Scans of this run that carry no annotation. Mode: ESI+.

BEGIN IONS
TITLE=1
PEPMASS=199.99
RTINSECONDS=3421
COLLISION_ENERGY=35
158.9104 999
END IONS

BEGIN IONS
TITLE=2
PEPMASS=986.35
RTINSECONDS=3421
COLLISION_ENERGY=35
959.3953 999
839.2777 655
937.4170 599
772.1592 491
743.3175 480
589.4481 388
941.7104 320
754.1785 303
782.4481 302
725.8035 295
864.7970 260
929.9600 243
672.5289 225
682.2586 208
946.3552 190
719.4791 165
818.3036 156
742.3482 140
END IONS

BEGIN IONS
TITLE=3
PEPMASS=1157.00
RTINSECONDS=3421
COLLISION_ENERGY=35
1053.7109 999
1097.9794 963
1004.9369 187
900.0408 162
833.7960 123
946.1851 122
669.4651 114
899.0295 68
980.7423 68
816.3634 60
743.5615 53
END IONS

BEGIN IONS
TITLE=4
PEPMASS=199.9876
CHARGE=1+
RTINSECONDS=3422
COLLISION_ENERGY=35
158.8395 999
END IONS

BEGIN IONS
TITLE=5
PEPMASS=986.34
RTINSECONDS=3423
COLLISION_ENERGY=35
965.7936 999
962.9004 854
942.6947 790
870.3643 614
961.7996 488
926.2812 481
935.1323 412
969.5605 325
971.8616 310
898.7031 257
946.5579 232
810.3254 219
864.5323 203
513.5411 196
897.7297 177
787.2911 177
725.5627 169
967.7625 159
END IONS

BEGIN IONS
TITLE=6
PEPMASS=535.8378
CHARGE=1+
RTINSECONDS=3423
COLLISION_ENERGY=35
492.3848 999
398.7194 672
378.0516 407
517.4793 383
474.0231 217
489.1966 191
END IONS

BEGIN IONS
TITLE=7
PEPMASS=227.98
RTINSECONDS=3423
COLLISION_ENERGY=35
186.9736 999
210.1211 92
209.0260 45
END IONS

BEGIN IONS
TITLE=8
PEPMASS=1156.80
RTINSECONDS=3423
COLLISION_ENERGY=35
1096.1910 999
1130.7249 713
1102.3898 383
1136.2655 257
1024.2094 244
1104.6191 88
960.5571 65
1034.7219 59
END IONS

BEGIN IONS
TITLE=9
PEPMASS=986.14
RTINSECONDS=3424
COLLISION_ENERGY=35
966.3904 999
940.1863 612
959.6669 290
867.9281 251
730.5295 250
942.3215 222
969.8857 155
680.7753 151
953.1051 148
904.8112 143
941.6138 128
898.9863 124
678.8063 109
694.9869 103
720.0390 98
742.4511 93
712.6084 88
836.2999 86
END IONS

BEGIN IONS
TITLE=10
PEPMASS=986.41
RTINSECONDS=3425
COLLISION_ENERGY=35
959.7900 999
972.9801 776
964.0303 729
957.5695 443
858.5887 442
793.7256 348
733.4524 310
869.4158 250
731.0291 192
725.5075 164
750.3111 158
940.2250 137
900.7866 122
325.3442 99
724.1022 92
871.7441 90
958.5530 67
870.1436 66
END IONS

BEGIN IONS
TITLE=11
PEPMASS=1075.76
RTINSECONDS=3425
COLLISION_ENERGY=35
999.8713 999
726.1346 566
1048.3809 476
END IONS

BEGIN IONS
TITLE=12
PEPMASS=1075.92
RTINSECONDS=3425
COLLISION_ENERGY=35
825.9998 999
898.7720 825
754.7871 810
654.5961 415
921.6575 367
419.2134 250
647.8129 204
725.1241 176
806.3789 166
962.1976 123
562.5814 118
537.3694 71
END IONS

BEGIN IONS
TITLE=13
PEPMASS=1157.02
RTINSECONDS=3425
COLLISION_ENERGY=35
1112.8370 999
588.5637 756
1022.5652 672
1052.8043 480
889.7263 465
1075.9023 446
891.4913 387
1060.7969 348
1094.5201 345
1024.8331 308
989.7535 194
898.3617 149
1122.8688 133
END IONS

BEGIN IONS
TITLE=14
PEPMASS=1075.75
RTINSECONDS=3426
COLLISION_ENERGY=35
777.5270 999
922.0490 706
492.9680 474
1058.1614 440
801.6687 307
558.4624 298
1004.7881 294
395.2001 240
1000.6936 213
817.1722 164
713.5437 152
967.0889 109
288.9782 79
END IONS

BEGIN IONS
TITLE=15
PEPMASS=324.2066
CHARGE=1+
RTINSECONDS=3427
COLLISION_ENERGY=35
268.1304 999
END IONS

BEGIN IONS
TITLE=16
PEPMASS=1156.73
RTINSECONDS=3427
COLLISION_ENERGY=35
620.9410 999
1139.2705 956
1103.4138 702
1140.4336 323
999.3810 258
695.8569 164
498.2578 89
966.7198 81
307.6724 74
END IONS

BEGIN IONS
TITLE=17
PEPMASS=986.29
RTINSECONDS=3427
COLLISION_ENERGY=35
959.5250 999
907.7699 442
386.4149 395
915.0116 387
926.4102 302
725.5268 289
549.4268 285
968.3959 211
574.3669 197
610.3088 161
733.9227 130
669.1309 98
896.0337 95
743.5253 82
615.7070 72
END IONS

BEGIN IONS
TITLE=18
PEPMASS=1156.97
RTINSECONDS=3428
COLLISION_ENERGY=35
1075.7511 999
1135.0015 978
1004.9733 948
875.7424 718
1094.6163 701
1147.3481 661
997.3435 395
1071.7266 335
633.0319 299
742.8226 286
971.9271 244
1037.0634 243
804.5038 221
512.3331 216
1021.9070 173
1138.9926 131
END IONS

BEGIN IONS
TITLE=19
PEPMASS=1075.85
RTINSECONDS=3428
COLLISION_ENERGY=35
864.6581 999
757.4666 615
896.8257 517
428.9862 329
1038.0553 326
683.2906 127
END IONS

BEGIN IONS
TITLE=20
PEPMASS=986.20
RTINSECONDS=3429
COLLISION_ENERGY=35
958.6931 999
959.4937 930
719.3220 761
667.9716 747
896.9689 733
838.9634 458
723.9080 382
957.7290 361
548.4528 341
739.9840 334
863.9500 293
965.6147 285
685.4655 263
968.7859 236
743.5339 236
715.1470 192
625.4413 181
731.5045 161
END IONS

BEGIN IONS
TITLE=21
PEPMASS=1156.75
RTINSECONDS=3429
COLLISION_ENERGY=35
1126.9603 999
1122.4490 959
1143.4329 859
781.8204 409
1138.7576 390
907.7068 303
898.7738 302
975.9226 273
895.1862 240
1123.6636 179
1040.0431 151
1121.1716 99
1051.8765 98
1133.2477 91
1047.9713 58
659.7183 57
END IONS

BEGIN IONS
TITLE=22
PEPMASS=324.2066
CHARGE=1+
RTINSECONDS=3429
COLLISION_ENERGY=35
268.1667 999
END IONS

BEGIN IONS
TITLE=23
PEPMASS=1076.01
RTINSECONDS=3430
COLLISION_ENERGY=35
1054.7167 999
1053.1299 924
754.1702 591
863.7739 544
1053.9661 301
1036.9554 280
898.7853 269
1035.1716 218
1041.8990 143
1021.6472 138
1045.3517 136
907.4919 113
743.0303 107
1056.1849 90
792.5339 84
701.6304 81
409.7501 77
732.0297 76
END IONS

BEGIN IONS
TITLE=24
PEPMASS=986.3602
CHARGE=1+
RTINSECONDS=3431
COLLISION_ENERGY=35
868.2107 999
881.8389 716
935.1871 697
586.2195 639
900.4469 403
725.7443 297
547.9780 296
856.3132 262
725.1331 241
970.4484 230
754.4648 218
576.9559 215
966.6460 212
719.4455 208
844.4945 199
742.6219 159
954.8425 151
826.2736 148
END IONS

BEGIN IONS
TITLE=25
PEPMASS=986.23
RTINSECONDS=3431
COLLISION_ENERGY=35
967.9152 999
959.4304 771
870.6772 388
969.8628 339
856.7186 315
771.3967 243
853.4216 229
495.7098 204
654.0779 192
919.3359 179
932.7217 176
485.2145 169
742.5876 161
528.9856 159
966.9506 151
789.4464 149
839.3347 134
808.1226 126
END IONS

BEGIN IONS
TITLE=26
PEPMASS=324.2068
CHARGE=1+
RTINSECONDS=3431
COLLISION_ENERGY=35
268.1772 999
END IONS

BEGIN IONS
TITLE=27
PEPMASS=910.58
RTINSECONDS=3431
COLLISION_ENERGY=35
610.6902 999
827.2302 462
898.8290 407
603.4518 216
END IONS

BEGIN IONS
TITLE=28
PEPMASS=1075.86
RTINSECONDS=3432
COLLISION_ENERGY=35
1054.2906 999
979.9961 380
953.3282 277
633.6293 256
537.2491 232
786.7319 195
898.4739 179
732.4591 167
743.2897 116
864.8511 93
879.5804 92
END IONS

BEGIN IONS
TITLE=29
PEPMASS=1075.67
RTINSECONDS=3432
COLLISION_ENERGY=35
413.3244 999
1025.6443 563
762.6829 398
543.9537 83
END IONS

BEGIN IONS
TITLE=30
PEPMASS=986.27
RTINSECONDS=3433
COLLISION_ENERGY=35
932.7498 999
918.9143 621
647.9829 387
913.2748 254
521.3730 249
967.5894 245
890.9409 243
632.9615 239
968.9879 233
744.3841 189
892.0602 166
782.5708 164
742.8649 156
867.3694 149
877.4539 133
865.6321 99
825.7246 97
921.7318 74
END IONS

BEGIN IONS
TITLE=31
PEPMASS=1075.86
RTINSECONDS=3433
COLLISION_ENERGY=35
1033.9639 999
1060.0933 937
819.9253 788
842.0706 449
504.1778 408
1037.2122 350
801.0281 262
898.7246 177
979.5071 95
567.0610 74
756.6748 65
END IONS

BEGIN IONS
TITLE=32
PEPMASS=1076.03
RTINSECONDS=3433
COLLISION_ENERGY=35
825.6047 999
1044.2026 876
863.9469 751
725.1937 548
878.4604 353
754.2826 335
742.3405 302
731.0099 245
899.9120 243
528.2515 242
1009.9315 221
897.8735 221
683.5201 207
963.4303 188
960.4656 186
489.4811 184
792.6876 172
781.5834 161
END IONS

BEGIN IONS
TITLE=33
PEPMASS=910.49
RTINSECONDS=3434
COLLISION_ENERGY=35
893.5146 999
615.2665 387
883.2664 272
899.3746 204
849.5168 189
693.7756 185
892.6855 121
692.0394 107
296.9985 97
420.8356 94
426.3525 84
776.7007 73
441.4933 63
898.4724 57
864.8004 57
END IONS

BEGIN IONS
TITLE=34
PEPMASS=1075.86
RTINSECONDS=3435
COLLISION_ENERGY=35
429.2437 999
909.3009 780
1060.4341 578
490.9813 306
787.7545 231
1058.8081 151
END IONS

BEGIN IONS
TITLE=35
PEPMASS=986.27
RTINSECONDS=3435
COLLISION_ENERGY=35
969.4529 999
950.4772 871
965.6776 650
870.3220 469
948.2579 321
970.5280 283
782.6232 263
899.3969 261
863.8976 257
966.6299 233
953.9359 229
740.1592 211
749.6532 208
849.3282 208
648.0450 198
963.3323 187
937.5969 157
707.6819 139
END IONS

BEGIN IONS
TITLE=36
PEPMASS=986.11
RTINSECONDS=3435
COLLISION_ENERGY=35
754.3206 999
956.2136 903
669.4599 728
969.7556 659
561.9559 433
879.6366 411
653.6217 279
672.9404 258
674.0036 245
970.3817 231
967.6501 189
624.3849 152
966.4363 130
377.2203 84
947.5967 83
898.2548 69
953.2983 67
END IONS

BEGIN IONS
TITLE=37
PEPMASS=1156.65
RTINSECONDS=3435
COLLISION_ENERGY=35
879.9418 999
979.8696 964
640.7981 834
546.5031 607
873.6567 395
338.0915 242
653.1124 173
969.0415 148
END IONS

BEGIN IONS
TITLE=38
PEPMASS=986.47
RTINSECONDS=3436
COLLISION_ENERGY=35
941.3518 999
959.0760 695
959.8418 684
864.6451 668
957.0380 547
966.1106 529
943.2385 502
942.3490 378
743.0996 361
967.8936 357
937.9952 343
882.8082 295
676.2839 286
753.1554 259
647.4828 254
733.9443 249
863.1959 234
946.6316 234
END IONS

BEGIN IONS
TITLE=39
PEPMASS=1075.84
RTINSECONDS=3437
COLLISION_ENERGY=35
1036.9907 999
856.1531 533
814.0687 519
953.0256 370
906.1696 254
898.5183 231
899.4440 137
570.2001 123
948.0198 123
865.5962 105
922.2795 62
985.5571 57
547.6384 57
867.7567 55
END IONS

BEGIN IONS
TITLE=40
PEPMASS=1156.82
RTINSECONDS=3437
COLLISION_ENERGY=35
1120.2606 999
1133.5343 823
717.8685 401
1134.1610 295
1128.3264 167
900.3456 158
948.7235 126
1115.3855 113
834.0236 95
959.6117 53
1140.7043 48
END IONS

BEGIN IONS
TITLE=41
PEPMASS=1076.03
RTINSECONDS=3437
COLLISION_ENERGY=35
732.6589 999
898.7518 452
742.6015 423
979.9973 400
725.2180 385
848.7780 368
791.8529 347
454.4845 339
854.9392 307
1053.8994 266
1048.2279 257
684.4393 254
1007.1514 250
719.4573 212
865.1248 212
979.1586 183
1060.8809 175
714.6907 150
END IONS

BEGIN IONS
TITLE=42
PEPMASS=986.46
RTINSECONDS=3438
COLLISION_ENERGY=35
967.5884 999
961.1965 882
937.5033 850
849.4148 669
929.5575 595
915.8480 591
953.1660 557
957.3210 543
952.2084 515
577.0723 477
871.7948 465
969.6926 449
942.9016 440
742.3501 436
725.3041 403
918.0084 354
590.1235 350
974.6011 336
END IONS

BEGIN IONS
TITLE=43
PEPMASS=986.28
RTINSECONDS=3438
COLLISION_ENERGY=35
969.3140 999
941.1929 783
965.4493 632
900.8833 332
882.8180 319
938.6710 284
742.8835 265
755.4515 223
678.2225 148
969.9801 133
959.3739 122
918.7267 117
792.1998 112
956.5625 112
495.5216 110
561.5514 95
562.6108 81
903.9185 78
END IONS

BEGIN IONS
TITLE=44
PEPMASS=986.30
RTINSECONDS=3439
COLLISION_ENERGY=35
910.1288 999
881.8251 810
897.1293 687
742.5901 637
969.5513 556
725.6506 362
791.9259 325
875.4293 317
625.5336 315
900.1158 310
720.1959 278
857.8082 246
918.9104 223
733.4111 222
935.4261 211
525.9570 201
841.1089 201
929.3715 199
END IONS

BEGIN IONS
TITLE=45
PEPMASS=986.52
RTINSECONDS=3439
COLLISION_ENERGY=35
969.9045 999
960.5566 833
785.7435 352
742.6240 256
682.8063 227
653.4324 183
864.3081 113
954.8093 92
825.2179 92
743.7226 63
977.7739 56
END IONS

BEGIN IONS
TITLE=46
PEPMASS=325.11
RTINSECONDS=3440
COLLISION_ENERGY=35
268.1616 999
269.2883 438
288.8527 120
307.0327 101
212.0667 47
END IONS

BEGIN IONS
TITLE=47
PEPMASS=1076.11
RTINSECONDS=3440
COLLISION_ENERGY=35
1055.1243 999
725.2085 273
1037.2152 262
810.6245 231
1057.7671 230
676.7920 225
960.7700 216
667.7001 210
1035.2092 210
754.4919 143
941.7596 141
654.0612 138
880.2953 108
898.9805 96
1020.5764 88
1055.9065 76
991.5483 72
980.2787 68
END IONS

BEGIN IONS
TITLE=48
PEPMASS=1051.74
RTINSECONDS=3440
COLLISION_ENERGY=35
1027.1692 999
574.4767 240
1009.2012 148
591.7034 83
END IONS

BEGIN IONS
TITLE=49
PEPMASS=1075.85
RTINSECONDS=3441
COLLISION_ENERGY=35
910.8859 999
719.0350 933
1011.3256 805
825.5828 742
1060.2061 464
1036.9016 394
949.7344 337
1058.2096 305
617.2407 172
661.7059 150
899.6362 145
804.7245 112
362.8114 106
841.1625 84
337.3684 76
897.2963 55
END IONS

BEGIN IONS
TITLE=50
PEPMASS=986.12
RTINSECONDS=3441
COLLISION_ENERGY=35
941.6965 999
969.6846 625
959.4417 497
966.3188 378
861.1288 301
743.1763 270
901.1775 253
963.9965 233
682.5143 223
965.4910 222
898.8019 221
938.0248 199
939.3744 192
726.1150 185
922.5444 180
955.8572 171
669.8151 152
800.8779 145
END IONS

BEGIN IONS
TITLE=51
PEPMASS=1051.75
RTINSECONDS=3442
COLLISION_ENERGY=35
376.0098 999
904.3024 527
1033.3506 394
END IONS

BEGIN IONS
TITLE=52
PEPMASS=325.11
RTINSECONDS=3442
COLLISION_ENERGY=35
269.2722 999
268.1360 901
307.1496 290
289.0836 201
258.8549 42
END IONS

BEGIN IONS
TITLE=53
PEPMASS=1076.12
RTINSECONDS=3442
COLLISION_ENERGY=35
682.5513 999
742.9824 666
791.8812 559
863.8569 382
725.4243 262
988.4137 234
489.4703 204
739.2544 159
727.2416 144
795.0292 134
730.9036 129
437.0494 123
863.2230 113
324.1158 103
1057.5739 88
549.0929 81
788.7927 60
624.7928 48
END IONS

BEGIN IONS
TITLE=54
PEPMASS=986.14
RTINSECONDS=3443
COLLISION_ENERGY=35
957.5894 999
754.4037 790
853.9705 480
856.3191 369
682.7465 343
936.4326 281
744.7460 191
842.9469 157
786.3632 157
576.3024 128
887.1412 121
547.9246 118
626.2987 102
552.6738 98
731.7452 77
732.4028 64
END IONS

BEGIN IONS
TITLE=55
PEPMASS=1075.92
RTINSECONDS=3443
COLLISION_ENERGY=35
1037.0503 999
1039.6814 921
1034.7507 671
1056.0071 533
510.2795 375
863.4420 296
1041.9229 164
1057.7727 159
1012.5315 141
576.3794 140
1067.9186 118
1049.9587 99
END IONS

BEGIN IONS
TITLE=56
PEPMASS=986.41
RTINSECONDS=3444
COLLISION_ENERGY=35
959.1979 999
969.6875 984
742.7018 490
923.6058 404
941.6809 344
867.5187 339
928.9418 329
962.6824 283
870.1976 279
968.8715 278
900.3647 259
792.1591 241
937.6012 228
517.2155 186
796.0432 185
726.0844 180
794.9028 178
825.3917 172
END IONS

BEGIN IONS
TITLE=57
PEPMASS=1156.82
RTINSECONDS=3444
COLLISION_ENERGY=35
449.9022 999
421.0230 955
1134.0664 416
977.2063 396
681.7928 278
852.6619 248
END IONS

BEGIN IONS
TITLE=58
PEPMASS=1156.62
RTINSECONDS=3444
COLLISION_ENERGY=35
1037.7753 999
600.9736 888
482.5178 761
853.2109 352
426.4896 325
END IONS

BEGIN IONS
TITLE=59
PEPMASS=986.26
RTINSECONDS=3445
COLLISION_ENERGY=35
970.2737 999
941.5145 495
731.6063 379
958.8241 339
960.1156 306
881.8698 246
726.5984 215
931.3145 211
969.3896 165
792.5010 141
942.6359 139
858.6288 109
678.6345 81
949.8191 74
865.4397 65
871.5579 63
711.6907 57
943.2603 52
END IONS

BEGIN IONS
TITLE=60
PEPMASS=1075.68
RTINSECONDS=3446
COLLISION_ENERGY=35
719.8658 999
785.9484 619
882.8712 567
297.8995 271
895.2128 264
633.0582 205
435.3142 148
END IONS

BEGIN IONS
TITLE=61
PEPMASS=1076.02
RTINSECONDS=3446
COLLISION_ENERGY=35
1015.4966 999
911.5055 470
1028.9498 398
1037.7596 362
378.2642 268
1055.1367 259
792.0588 231
1055.8214 230
612.2423 225
863.5378 198
419.9169 194
826.2888 148
517.9913 144
626.7429 135
474.9477 117
754.3904 117
898.6300 103
495.6066 77
END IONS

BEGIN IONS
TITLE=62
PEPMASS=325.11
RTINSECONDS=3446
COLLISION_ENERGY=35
268.1179 999
269.2766 596
288.7523 161
307.1970 132
212.0944 47
END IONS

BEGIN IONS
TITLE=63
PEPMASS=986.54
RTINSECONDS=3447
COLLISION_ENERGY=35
966.9490 999
966.1658 960
948.9462 866
951.1671 711
969.1648 605
957.4600 585
875.7716 438
820.5471 410
930.1812 324
865.4974 303
953.4414 249
863.5212 230
668.6387 225
807.7147 213
742.6289 207
821.6683 190
792.3180 186
972.6707 176
END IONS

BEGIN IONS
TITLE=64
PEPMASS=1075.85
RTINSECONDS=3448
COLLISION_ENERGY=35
1052.8690 999
1035.4026 567
915.0457 434
786.8019 273
831.4365 203
959.7745 175
790.3287 152
944.7618 118
543.1104 100
960.7454 68
432.5015 65
END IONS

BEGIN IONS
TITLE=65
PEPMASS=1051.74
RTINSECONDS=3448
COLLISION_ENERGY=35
520.5402 999
586.3677 885
467.0960 814
441.5124 803
357.2905 671
1012.9478 475
756.9691 280
411.1979 166
END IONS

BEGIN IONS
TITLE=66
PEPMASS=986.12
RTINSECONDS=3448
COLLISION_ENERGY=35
956.3196 999
965.8936 894
844.2430 635
960.5400 488
942.2487 422
786.6301 382
966.9580 338
792.2789 334
954.7170 299
911.5725 297
910.2062 284
967.9677 210
957.2109 208
726.1775 201
916.1576 179
898.2346 175
976.7390 175
882.9432 134
END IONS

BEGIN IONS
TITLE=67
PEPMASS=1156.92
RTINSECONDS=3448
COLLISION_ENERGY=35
943.3439 999
1016.3582 628
1003.4995 400
1009.5219 284
1138.4506 283
1094.2378 250
END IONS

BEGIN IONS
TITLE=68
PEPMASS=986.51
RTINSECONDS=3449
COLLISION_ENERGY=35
965.2943 999
742.5106 567
942.8445 437
949.5547 373
966.0935 347
864.4854 340
957.1245 308
589.8235 287
966.8853 262
884.2953 255
850.9509 225
899.9116 205
726.1633 197
557.0547 194
754.6226 177
624.4030 176
577.2104 127
970.0453 126
END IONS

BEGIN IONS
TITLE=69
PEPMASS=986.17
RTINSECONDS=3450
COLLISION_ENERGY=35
965.5132 999
918.3389 651
969.7610 579
968.2900 515
847.1270 506
873.0770 326
970.9410 306
786.0233 265
676.3843 229
719.9659 221
821.7903 213
771.7723 194
826.4609 160
897.2754 145
823.5177 141
731.8053 137
865.7229 128
668.0510 107
END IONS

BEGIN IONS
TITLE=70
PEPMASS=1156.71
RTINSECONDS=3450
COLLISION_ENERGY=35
968.8491 999
1138.3333 852
1015.9493 646
914.2318 467
714.3269 203
END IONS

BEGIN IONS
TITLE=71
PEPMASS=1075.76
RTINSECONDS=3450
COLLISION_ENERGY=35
1050.7111 999
742.1613 909
653.8015 790
1058.4631 445
634.8895 326
851.6351 257
836.5718 165
1053.3561 106
END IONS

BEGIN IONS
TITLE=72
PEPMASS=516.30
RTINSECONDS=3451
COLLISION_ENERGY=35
498.1877 999
348.7907 136
414.9070 105
405.1718 91
416.1116 89
END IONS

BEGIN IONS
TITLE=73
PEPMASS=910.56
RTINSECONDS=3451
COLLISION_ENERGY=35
894.0423 999
848.3979 680
616.6528 320
880.9511 300
811.5667 258
654.7283 255
590.0538 247
894.7057 225
644.2339 159
743.6102 126
770.8928 108
716.7109 90
855.4526 62
712.3149 60
873.4258 57
683.3218 53
457.2113 49
END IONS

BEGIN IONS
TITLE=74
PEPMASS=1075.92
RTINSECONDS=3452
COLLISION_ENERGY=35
1053.0889 999
892.4399 533
742.8450 500
893.5613 360
472.4283 307
757.2793 226
888.5619 153
411.4751 117
801.7694 93
909.3011 93
481.3269 89
END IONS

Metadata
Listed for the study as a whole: food metagenome, blank sample
Acquired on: LTQ-FT (Thermo Fisher Scientific)
Run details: food: Liquid milk; organism: food metagenome
Dataset: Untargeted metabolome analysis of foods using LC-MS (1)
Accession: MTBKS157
